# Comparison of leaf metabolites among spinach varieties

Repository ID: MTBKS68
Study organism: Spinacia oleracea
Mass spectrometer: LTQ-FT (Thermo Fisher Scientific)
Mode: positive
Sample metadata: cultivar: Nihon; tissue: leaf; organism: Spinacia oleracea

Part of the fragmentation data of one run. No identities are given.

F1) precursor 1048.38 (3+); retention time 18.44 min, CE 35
1027.55 999
1021.69 763
1018.01 479
1033.59 417
994.71 416
1028.21 323
1014.53 315
1023.56 293
1024.21 275
1011.91 254
988.63 253
1436.05 240
991.66 193
1491.32 187

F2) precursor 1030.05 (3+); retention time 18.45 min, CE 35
1008.68 999
1002.88 402
1014.75 254
975.70 224
999.17 221
1462.68 195
1407.90 176
969.67 167
1011.91 150
1350.71 138
996.91 138
1002.16 108
996.16 106
975.03 104

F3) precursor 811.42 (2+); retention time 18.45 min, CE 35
736.76 999
680.59 519
737.46 333
788.51 250
1165.56 200
679.92 193
666.30 165
723.05 131
1164.54 91
1222.53 80
1066.46 75
794.15 66
1166.61 60
793.22 59

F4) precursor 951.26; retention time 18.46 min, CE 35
892.94 999
869.28 841
789.23 320
542.33 223
775.33 192
743.67 164
573.75 163
492.36 161
295.21 140
681.65 134
891.16 100
310.23 95

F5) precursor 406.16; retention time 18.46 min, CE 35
259.14 999
388.10 128
277.11 75

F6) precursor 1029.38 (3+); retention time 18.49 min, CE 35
1008.12 999
1002.33 421
1462.14 300
1014.34 259
975.27 252
1459.69 186
1406.95 181
1349.78 148
1011.80 147
951.38 129
1433.79 121
987.43 120
1479.81 114
1377.81 109

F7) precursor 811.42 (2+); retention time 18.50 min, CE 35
736.75 999
680.18 599
737.46 308
788.36 228
1165.56 194
680.85 148
666.30 136
722.82 114
793.56 113
789.08 111
728.12 100
1222.58 87
1166.58 79
1164.62 78

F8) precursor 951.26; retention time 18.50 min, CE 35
508.00 999
846.82 879
700.29 785
933.08 539
658.86 508
850.50 466
716.49 374
759.06 312
440.95 140

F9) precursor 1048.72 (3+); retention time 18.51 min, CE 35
1027.37 999
1021.35 401
1017.91 398
994.05 297
1024.06 279
1012.18 238
1014.27 237
1023.43 201
1033.18 192
1008.61 169
1028.01 162
1435.80 155
1033.92 155
1002.32 147

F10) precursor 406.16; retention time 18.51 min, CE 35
259.11 999
388.12 140
277.10 61

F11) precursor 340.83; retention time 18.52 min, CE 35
325.65 999
331.44 170
315.79 112
324.94 107
332.04 102
301.88 94
292.67 73
308.04 36

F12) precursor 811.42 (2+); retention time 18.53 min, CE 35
736.76 999
680.18 585
737.56 401
788.35 232
1165.51 223
680.93 206
666.51 168
722.78 158
789.10 111
1164.40 102
1066.47 79
793.95 76
1222.56 73
728.54 60

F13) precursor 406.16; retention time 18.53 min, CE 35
259.12 999
388.17 123
277.14 64

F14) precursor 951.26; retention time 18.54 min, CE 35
677.30 999
703.48 224
918.56 206
933.66 174
757.56 75

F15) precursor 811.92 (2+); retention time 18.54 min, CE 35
737.48 999
680.75 545
736.75 471
788.98 274
1166.57 185
723.52 178
679.99 171
666.27 147
1165.55 143
1223.48 131
794.11 126
681.46 115
667.01 101
722.68 73

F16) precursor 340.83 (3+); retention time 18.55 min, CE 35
461.39 999
325.69 178
452.35 94
475.33 78
331.62 64
438.05 63
447.30 42

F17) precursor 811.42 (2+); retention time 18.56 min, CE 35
736.86 999
680.24 407
788.31 146
1165.55 138
680.96 123
722.68 110
1164.51 104
793.59 94
666.23 86
1066.46 76
737.91 56
1222.51 56
1166.58 55
723.58 48

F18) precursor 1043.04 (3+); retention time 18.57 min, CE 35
1018.30 999
1028.13 787
1012.48 634
989.10 500
1009.14 347
1022.58 346
1480.32 314
1483.28 273
1427.60 254
1370.34 251
1006.75 240
982.73 210
1005.75 202
1474.46 198

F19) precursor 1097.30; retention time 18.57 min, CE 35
1043.13 999
979.66 285
674.86 167
1037.10 159
1081.63 127
1019.51 110
1011.71 97
1028.01 88
1003.33 85
1040.23 75
1006.55 60
984.62 49
1079.35 48
1012.59 39

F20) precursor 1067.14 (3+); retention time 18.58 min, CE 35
1029.85 999
1346.36 481
1445.79 444
1446.76 403
1024.22 394
1023.53 359
1347.17 260
1495.45 245
1402.35 218
1401.50 200
1496.09 186
985.97 182
1478.35 181
1191.73 177

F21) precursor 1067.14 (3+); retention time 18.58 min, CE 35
1445.84 999
1029.48 845
1023.76 809
1346.28 809
1401.43 318
1410.43 255
818.24 246
985.78 217
1017.61 215
1191.47 200
1495.69 196
743.27 189
1436.89 188
780.89 180

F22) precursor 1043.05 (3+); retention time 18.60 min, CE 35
1028.38 999
1018.60 868
1012.70 620
1009.32 572
989.31 523
1003.23 505
1022.52 330
986.67 316
1483.28 292
1006.75 277
1452.11 271
1445.98 269
967.62 247
1026.02 216

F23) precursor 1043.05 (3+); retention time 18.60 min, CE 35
1018.22 999
1028.14 840
1012.35 710
963.46 527
1009.04 495
988.85 328
961.92 313
1005.67 245
1370.34 242
1480.48 239
1398.67 235
986.76 232
1445.09 230
1006.50 226

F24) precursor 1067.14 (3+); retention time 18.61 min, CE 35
1029.75 999
1446.24 764
1023.81 456
1346.25 442
1191.74 228
1495.44 218
1445.63 200
1447.04 177
1402.27 174
780.88 172
1017.67 171
1347.09 160
1410.28 152
818.36 150

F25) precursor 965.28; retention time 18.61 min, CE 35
947.36 999
913.67 544
648.09 396
670.89 335
950.02 293
331.83 219
761.29 211
389.06 194
891.59 193
608.88 190
448.97 168
802.16 165
948.44 146
565.40 143

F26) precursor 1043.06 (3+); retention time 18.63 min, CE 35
1018.50 999
1012.58 659
989.21 636
1028.60 558
1008.99 547
995.60 484
1428.68 408
983.54 406
1003.37 399
1022.47 392
1483.11 344
1427.99 297
1009.89 292
1370.56 279

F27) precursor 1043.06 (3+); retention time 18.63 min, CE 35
1028.07 999
1018.11 934
1012.30 619
989.16 416
1451.76 365
963.85 348
986.34 348
1370.30 342
995.35 316
1006.50 301
1473.86 281
1003.26 280
1427.88 278
952.13 270

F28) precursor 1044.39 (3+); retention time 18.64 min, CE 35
1018.79 999
989.68 904
1013.20 870
1009.37 691
1029.17 687
1428.86 550
1019.50 428
1484.29 388
1028.53 386
1023.29 373
995.88 324
1006.91 309
1010.05 295
958.43 278

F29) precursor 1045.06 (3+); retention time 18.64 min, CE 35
1019.44 999
1029.57 523
1013.45 456
990.40 336
1009.97 329
1484.64 324
1010.62 305
1429.26 258
1028.88 247
996.31 237
987.74 224
1007.78 223
1004.19 217
1430.19 210

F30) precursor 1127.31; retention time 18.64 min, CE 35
1108.57 999
1013.95 710
996.75 459
1068.64 380
1041.13 194
720.28 157
770.59 152
885.62 149
1045.94 106

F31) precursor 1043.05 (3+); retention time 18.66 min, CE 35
1018.92 999
1028.74 917
1012.81 713
1026.05 671
1022.66 651
1428.02 516
1018.04 493
1009.07 412
989.62 386
1370.87 350
983.34 306
958.22 283
995.92 281
997.03 271

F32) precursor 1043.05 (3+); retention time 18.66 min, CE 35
1018.23 999
988.73 744
1012.29 509
1427.82 447
1370.35 418
1028.14 398
1003.27 317
1022.63 295
1009.22 278
995.24 258
963.87 251
1006.51 244
1008.42 239
967.74 222

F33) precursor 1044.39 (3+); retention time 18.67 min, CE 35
1018.78 999
1028.78 970
1483.89 621
1012.83 614
1009.79 606
989.46 583
1429.47 417
1371.79 372
1029.45 370
1004.07 329
964.55 326
1022.78 309
1452.55 294
1006.59 291

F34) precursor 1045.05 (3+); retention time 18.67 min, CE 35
1019.41 999
990.14 790
1029.25 444
1010.14 439
1484.89 387
1013.37 326
984.37 283
965.03 241
1007.12 232
1447.13 230
1371.94 220
1030.00 204
1020.91 196
1429.49 187

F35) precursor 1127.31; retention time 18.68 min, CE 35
1068.72 999
1017.21 754
1096.48 471
1103.38 440
1083.94 313
505.10 273
1095.46 242
1067.77 200
958.50 152
696.38 125
901.59 113
1084.57 107
1110.31 75
1015.68 71

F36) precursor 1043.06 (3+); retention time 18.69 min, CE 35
1018.25 999
1012.74 696
1028.26 632
1006.59 618
989.22 531
1482.91 470
1428.11 453
1024.75 368
1008.95 363
1445.34 331
983.04 306
969.81 292
1003.45 289
1025.76 284

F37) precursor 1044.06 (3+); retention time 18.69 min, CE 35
1018.50 999
989.42 995
1428.61 709
1028.73 665
1012.74 579
1009.39 501
1025.87 465
1483.72 448
1452.29 409
968.11 380
1371.08 351
974.90 327
1027.97 324
1013.42 306

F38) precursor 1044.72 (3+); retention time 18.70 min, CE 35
1019.19 999
989.88 450
1013.65 347
1484.12 320
1028.90 302
1029.61 291
983.86 258
1371.56 250
1023.31 244
1012.99 236
1010.16 217
964.82 205
1009.51 193
1026.65 189

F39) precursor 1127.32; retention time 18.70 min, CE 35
1068.72 999
1069.77 757
1108.74 316
1109.78 228
980.78 215
649.01 197
1082.51 177
865.37 172
1067.76 140
447.34 93
715.20 92
489.48 85
1052.64 71
807.25 61

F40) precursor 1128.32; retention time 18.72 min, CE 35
1069.72 999
1109.60 340
906.05 244
570.52 159
698.89 154
1090.38 139
903.68 133
1110.77 94
1084.23 67
880.51 38
1070.34 31

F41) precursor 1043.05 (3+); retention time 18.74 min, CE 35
1018.29 999
1012.55 596
1028.24 460
989.10 387
1009.42 347
1482.89 300
1022.33 259
983.21 249
1008.74 220
934.02 205
963.99 188
1025.63 183
952.29 179
1028.88 172

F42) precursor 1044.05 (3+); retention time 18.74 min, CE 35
1018.78 999
1028.51 617
989.44 540
1009.35 522
1012.72 426
1022.91 272
1452.51 235
1428.91 232
1026.07 226
968.31 220
1006.24 217
986.99 216
1371.45 210
1446.20 201

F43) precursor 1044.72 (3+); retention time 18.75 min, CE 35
1019.01 999
1029.09 946
1013.35 835
989.98 658
1429.20 529
1004.37 503
1009.82 497
1484.59 491
987.45 417
1019.82 405
1023.10 375
1372.16 313
964.55 302
1482.05 302

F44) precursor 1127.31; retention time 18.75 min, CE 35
1068.59 999
1108.69 514
1069.38 477
1067.58 272
998.36 137
1064.73 104
1109.72 102
1040.64 101
839.15 83
865.61 79
415.17 47
1041.47 44
621.25 35

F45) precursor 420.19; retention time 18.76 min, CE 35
294.94 999
258.76 642
223.03 575
402.54 384
270.74 245
240.98 194
294.33 176
240.28 125
410.88 85
401.56 83
288.03 79
133.16 78
252.87 77
276.97 58

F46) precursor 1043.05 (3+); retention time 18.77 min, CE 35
1018.10 999
989.09 751
1012.72 705
1370.16 458
1027.97 416
1028.65 405
986.55 318
1006.53 308
1024.84 289
1008.55 286
1018.81 270
982.72 265
1445.83 263
1428.09 258

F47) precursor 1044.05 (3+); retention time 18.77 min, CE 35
1013.03 999
1028.76 972
1018.68 869
989.41 561
1483.43 400
1428.38 393
1026.50 369
1481.03 314
987.25 312
1003.72 293
1371.23 277
1484.04 250
1009.29 243
984.85 242

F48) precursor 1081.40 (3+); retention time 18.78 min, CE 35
1066.72 999
1027.68 732
1018.56 678
1012.39 628
1052.52 500
1008.84 445
1540.74 442
1038.02 394
1485.73 380
1056.53 339
1509.68 330
991.52 305
1031.49 303
1022.44 291

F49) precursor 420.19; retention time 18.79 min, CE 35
295.03 999
223.01 517
402.42 380
258.20 367
258.89 294
294.19 194
270.84 191
240.37 141
252.82 97
241.11 94
401.02 65
161.18 52
269.97 50
133.00 49

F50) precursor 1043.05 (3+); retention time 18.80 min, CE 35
1012.77 999
1018.46 969
1028.49 961
1009.23 847
1428.15 658
987.27 545
1370.78 532
989.15 525
993.08 501
1452.67 473
1019.07 451
995.64 434
1025.67 421
1022.61 398

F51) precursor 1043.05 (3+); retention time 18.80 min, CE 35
1018.14 999
1427.76 567
1008.97 459
988.76 436
1012.25 409
1024.61 385
1482.60 371
1361.44 343
982.96 318
1028.26 257
1022.00 253
1480.34 236
985.91 223
1474.22 217

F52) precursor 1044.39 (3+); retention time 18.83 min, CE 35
989.72 999
1018.92 875
1028.83 722
1012.78 430
1483.80 318
1022.88 273
1428.84 261
1003.81 257
1013.48 250
987.59 243
1019.85 221
1010.38 217
980.29 215
962.91 214

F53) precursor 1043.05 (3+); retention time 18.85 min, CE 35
989.12 999
1012.55 933
1018.25 899
1006.68 851
1028.54 519
1022.15 516
1024.32 459
1367.15 355
1483.54 352
995.26 334
957.98 328
983.07 293
1370.24 291
1009.31 283

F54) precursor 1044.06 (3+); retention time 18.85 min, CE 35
1028.76 999
1018.52 910
989.45 679
1009.32 643
1019.19 620
1012.72 571
1483.36 398
1428.65 377
1013.43 373
1003.52 356
1371.07 315
1010.09 276
1023.29 263
1024.52 246

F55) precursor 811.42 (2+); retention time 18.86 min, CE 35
737.05 999
680.20 617
736.39 339
666.39 200
1165.55 196
788.28 173
722.78 173
680.95 168
1164.47 117
793.70 88
1222.55 88
1066.53 79
728.00 77
788.91 68

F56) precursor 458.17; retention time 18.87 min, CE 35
210.10 999
151.12 211
440.14 118
168.19 71

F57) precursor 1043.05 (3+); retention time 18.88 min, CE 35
1028.41 999
1018.32 794
1009.25 592
1012.75 535
1428.72 414
988.95 359
1003.49 273
1006.68 271
1019.28 261
997.36 257
1371.04 250
1015.09 238
1483.71 235
1482.96 222

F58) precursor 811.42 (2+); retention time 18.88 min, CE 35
736.90 999
680.50 408
788.26 142
722.74 130
1165.57 128
666.25 122
793.63 103
679.82 90
1164.61 88
1066.48 59
1222.59 56
1166.56 56
788.96 55
728.02 48

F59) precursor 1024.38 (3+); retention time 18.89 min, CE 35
970.19 999
1009.58 963
1455.13 465
993.80 458
964.32 447
999.08 427
1005.81 388
1454.46 348
958.68 314
1424.12 298
976.65 296
1399.83 288
1370.66 284
1160.64 279

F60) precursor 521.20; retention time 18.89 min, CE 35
345.14 999
503.13 972
505.83 435
499.01 405
511.32 339
481.12 296
312.80 283
512.76 224
422.39 221
382.85 216
348.37 209
277.01 207
476.42 200
506.58 197

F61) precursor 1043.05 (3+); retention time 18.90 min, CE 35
1018.11 999
1012.17 905
1027.94 732
1008.72 720
1022.07 443
1482.44 429
1370.11 419
988.79 370
1025.41 331
967.77 324
1019.37 285
1427.44 284
986.48 275
1451.43 251

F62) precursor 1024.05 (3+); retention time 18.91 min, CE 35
970.04 999
1009.23 827
1454.32 772
1399.35 608
967.42 559
1341.81 538
1452.29 420
976.50 373
963.84 362
968.39 358
1000.37 337
958.47 329
946.64 316
989.95 301

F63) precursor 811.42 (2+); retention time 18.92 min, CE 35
736.90 999
680.34 511
1165.53 155
788.24 147
722.90 138
666.61 93
788.88 81
728.04 80
1164.48 78
793.65 63
1222.49 55
665.94 53
1065.47 48
1066.50 43

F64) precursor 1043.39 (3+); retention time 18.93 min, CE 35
1018.62 999
1028.34 484
989.42 426
1012.55 406
1022.48 255
1009.59 252
1427.88 233
995.30 228
983.13 215
975.53 185
1483.05 182
994.00 175
1000.17 171
1008.95 169

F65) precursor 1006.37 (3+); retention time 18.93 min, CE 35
975.62 999
989.42 864
985.76 840
962.54 765
926.77 656
991.48 625
1325.81 612
969.94 604
956.68 584
981.62 520
921.19 449
1316.97 442
1225.11 417
915.43 414

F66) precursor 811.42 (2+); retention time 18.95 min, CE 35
736.75 999
680.36 636
737.46 292
788.47 260
1165.53 189
722.91 157
1164.61 132
666.23 127
1066.42 123
793.72 103
1222.57 71
1065.43 58
666.89 55
1166.56 39

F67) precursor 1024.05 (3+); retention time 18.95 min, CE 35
1009.43 999
1399.37 916
1454.29 746
970.15 680
1451.63 607
964.02 529
995.57 433
946.35 414
967.77 411
999.04 398
1341.65 365
976.55 328
1000.24 327
1434.38 321

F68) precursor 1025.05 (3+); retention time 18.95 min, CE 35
970.31 999
1009.53 720
1455.11 716
1342.07 441
1006.84 410
1003.41 405
1400.71 333
1424.36 330
1343.20 327
999.51 322
1446.22 308
1452.09 285
1444.52 268
1000.48 267

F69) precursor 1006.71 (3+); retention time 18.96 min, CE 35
986.09 999
989.22 817
1325.84 575
970.36 551
991.54 482
976.19 471
989.90 427
992.26 425
1318.13 369
963.43 368
902.37 340
981.63 330
964.58 318
1317.39 298

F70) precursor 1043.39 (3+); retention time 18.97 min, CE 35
1018.32 999
1028.08 858
988.76 734
1012.18 567
1006.29 445
1017.54 433
1008.72 409
1005.42 394
1009.47 364
983.39 336
1474.13 335
1482.85 317
1022.51 294
989.48 289

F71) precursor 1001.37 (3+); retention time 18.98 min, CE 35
986.41 999
984.00 976
1318.27 909
980.73 865
957.49 764
951.90 690
964.83 606
963.60 487
921.99 468
984.64 457
947.17 415
977.66 346
1437.74 338
948.14 324

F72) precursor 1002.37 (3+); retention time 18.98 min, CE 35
984.60 999
1318.76 422
922.37 353
952.31 348
986.74 321
981.14 320
958.08 295
916.51 278
977.33 269
978.50 265
946.47 246
965.08 215
942.07 175
964.07 170

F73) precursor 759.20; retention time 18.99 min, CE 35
303.01 999
435.19 341
748.71 260
464.78 245
597.17 234
345.17 224
717.08 217
627.02 189
579.18 186
745.30 171
694.78 159
530.19 153
596.53 142
705.05 141

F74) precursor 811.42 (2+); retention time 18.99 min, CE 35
736.90 999
680.55 383
788.43 161
1165.55 126
679.94 117
666.12 104
722.80 88
793.72 64
1164.43 57
737.99 54
723.43 48
1222.48 44
728.26 42
1066.52 39

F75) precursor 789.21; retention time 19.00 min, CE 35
333.04 999
494.99 149
318.09 142
656.74 98
465.17 60
375.01 50
778.37 45
626.94 37

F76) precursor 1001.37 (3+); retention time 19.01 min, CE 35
983.96 999
1318.44 567
922.04 530
957.65 510
951.81 362
945.80 344
916.10 310
986.76 303
978.19 299
980.59 276
1435.80 265
976.65 257
946.70 251
910.52 247

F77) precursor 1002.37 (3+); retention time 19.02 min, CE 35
984.50 999
981.31 906
958.16 815
987.05 809
922.52 589
1319.12 569
946.46 456
916.63 404
952.11 348
1310.29 311
1436.74 233
964.07 220
975.35 216
942.97 210

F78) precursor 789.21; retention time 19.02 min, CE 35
333.14 999
318.09 133
656.91 121
494.98 92
465.09 78
375.20 68
626.95 57
477.11 32

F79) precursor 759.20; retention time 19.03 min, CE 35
303.17 999
465.04 220
626.58 143
596.71 119
740.78 99
434.97 95
345.35 94
741.71 79
749.50 78
627.20 65
489.15 54
557.36 53
725.28 46
399.22 46

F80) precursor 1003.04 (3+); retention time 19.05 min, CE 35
985.11 999
987.44 609
958.47 570
946.76 464
981.81 404
952.89 385
922.83 372
984.43 290
1319.23 252
917.04 251
1310.73 251
1319.90 223
981.15 214
1421.29 208

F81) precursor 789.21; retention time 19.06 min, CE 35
333.11 999
318.08 139
656.79 135
465.05 130
494.97 111
375.05 101
627.00 71

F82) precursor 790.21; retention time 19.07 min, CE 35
333.06 999
656.93 140
318.15 129
494.99 91
465.07 67
626.93 49
375.17 38

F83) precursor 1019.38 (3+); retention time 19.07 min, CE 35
970.15 999
975.86 736
1004.88 720
1345.85 542
998.70 512
1002.68 439
995.03 397
1001.94 363
939.95 351
966.59 350
964.28 349
983.04 343
965.31 308
993.23 261

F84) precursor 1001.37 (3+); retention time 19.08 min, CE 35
984.15 999
957.62 721
986.43 657
921.91 541
980.76 512
1318.60 476
952.22 429
951.58 365
978.68 321
945.99 304
977.95 299
1309.83 289
976.81 270
948.52 206

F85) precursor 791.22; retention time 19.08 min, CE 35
334.34 999
332.99 955
778.55 926
780.43 531
765.83 402
758.50 350
335.19 335
760.65 325
759.80 316
624.31 306
629.39 280
466.73 276
730.63 265
690.25 258

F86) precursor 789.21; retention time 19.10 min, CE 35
333.09 999
465.12 162
375.14 150
656.82 130
318.07 129
495.02 119
627.06 95
477.10 35

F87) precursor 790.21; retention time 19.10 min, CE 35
333.09 999
656.80 140
318.04 132
494.96 102
465.10 69
627.03 67
375.10 55

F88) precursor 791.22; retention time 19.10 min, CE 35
334.09 999
335.15 796
765.80 657
623.91 441
333.13 354
467.19 306
762.45 304
317.99 276
658.95 264
495.02 252
465.41 200
477.11 185
636.35 178
753.07 164

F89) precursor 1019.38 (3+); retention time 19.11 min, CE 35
975.86 999
1004.60 980
1002.22 895
970.01 882
939.95 468
998.47 460
1345.81 414
964.12 373
994.82 352
963.24 346
999.43 320
989.10 308
971.77 303
1345.04 280

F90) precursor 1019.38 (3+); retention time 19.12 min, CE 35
975.64 999
1001.95 769
998.42 728
1004.19 682
939.84 652
994.67 443
1336.56 413
1345.14 395
1004.84 372
964.78 357
981.20 321
970.02 320
987.14 311
965.92 269

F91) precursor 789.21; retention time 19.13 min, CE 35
333.07 999
465.18 174
657.03 151
375.19 140
626.90 121
318.02 107
495.10 104
477.06 54
